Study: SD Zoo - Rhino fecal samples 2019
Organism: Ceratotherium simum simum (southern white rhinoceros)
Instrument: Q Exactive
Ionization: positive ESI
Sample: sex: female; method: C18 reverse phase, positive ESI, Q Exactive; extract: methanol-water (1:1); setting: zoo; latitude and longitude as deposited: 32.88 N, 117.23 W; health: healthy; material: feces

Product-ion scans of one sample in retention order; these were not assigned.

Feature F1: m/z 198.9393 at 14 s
> 33 % at m/z 190.9884.
8–33 % at m/z 84.9597 / 134.9987 / 153.0095 / 162.9938 / 181.9879 / 191.9892.
≤ 8 % at m/z 102.9702 / 144.9827 / 158.9722 / 163.9945 / 172.9779 / 176.9822 / 194.9823.

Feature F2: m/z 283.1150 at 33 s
> 33 % at m/z 283.1161.
8–33 % at m/z 70.0654 / 136.0616 / 265.1396.
≤ 8 % at m/z 72.0811 / 101.0597 / 144.8951 / 150.0772 / 182.1173.

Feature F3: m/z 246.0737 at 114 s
> 33 % at m/z 86.0965 / 246.0738.
8–33 % at m/z 186.1485.
≤ 8 % at m/z 132.1016.

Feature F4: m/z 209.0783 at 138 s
> 33 % at m/z 209.0780.
8–33 % at m/z 93.0702 / 149.0597 / 149.0964.
≤ 8 % at m/z 52.9219 / 83.0495 / 119.0859 / 135.0911 / 181.0502.

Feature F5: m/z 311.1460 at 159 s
> 33 % at m/z 311.1463.
8–33 % at m/z 265.0853.
≤ 8 % at m/z 58.0665 / 75.0854 / 84.0809 / 112.0509 / 223.0950 / 237.1112 / 293.0786 / 293.1362.

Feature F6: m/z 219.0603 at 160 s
> 33 % at m/z 219.0606.
8–33 % at m/z 111.0438 / 156.0728 / 159.1170 / 172.9521 / 175.0740 / 201.0523 / 209.0764.
≤ 8 % at m/z 83.0853 / 112.0474 / 133.9212 / 207.9370.

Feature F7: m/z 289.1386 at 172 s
> 33 % at m/z 289.1383.
8–33 % at m/z 62.9820 / 90.9765 / 107.0850.
≤ 8 % at m/z 59.8987 / 86.9379 / 109.1009 / 265.0312 / 271.1265.

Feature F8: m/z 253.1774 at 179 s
> 33 % at m/z 253.1769.
8–33 % at m/z 97.0646 / 107.0852 / 235.1296.
≤ 8 % at m/z 56.9652 / 120.8659 / 153.0095 / 153.8734.

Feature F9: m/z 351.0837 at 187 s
> 33 % at m/z 351.2141.
8–33 % at m/z 350.2339 / 351.0832 / 351.1404 / 351.1773.
≤ 8 % at m/z 350.1964.

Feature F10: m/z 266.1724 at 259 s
> 33 % at m/z 266.1723.
8–33 % at m/z 95.0855.
≤ 8 % at m/z 66.8938 / 69.8969 / 81.0698 / 123.0798 / 137.0961.

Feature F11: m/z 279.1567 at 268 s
> 33 % at m/z 279.1562.
8–33 % at m/z 123.0807 / 149.0957.
≤ 8 % at m/z 67.0546 / 72.8868 / 80.9479 / 81.0698 / 93.0698 / 95.0852 / 109.1012 / 163.1755.

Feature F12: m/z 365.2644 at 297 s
> 33 % at m/z 365.2670.
≤ 8 % at m/z 126.0526 / 240.2324 / 262.2155 / 307.2721.

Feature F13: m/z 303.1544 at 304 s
> 33 % at m/z 303.1552.
≤ 8 % at m/z 84.9503 / 167.0132.

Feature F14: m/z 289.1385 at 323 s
> 33 % at m/z 90.9766 / 289.1389.
8–33 % at m/z 220.9350.
≤ 8 % at m/z 221.9492 / 245.2861.

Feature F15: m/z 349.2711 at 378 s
> 33 % at m/z 349.2711.
≤ 8 % at m/z 162.8919 / 186.1365 / 214.7750.

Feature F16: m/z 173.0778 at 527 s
> 33 % at m/z 173.0786.
8–33 % at m/z 100.1120.
≤ 8 % at m/z 76.8786 / 145.1005.

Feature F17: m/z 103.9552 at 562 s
> 33 % at m/z 62.9294.
≤ 8 % at m/z 58.0655 / 74.9767.
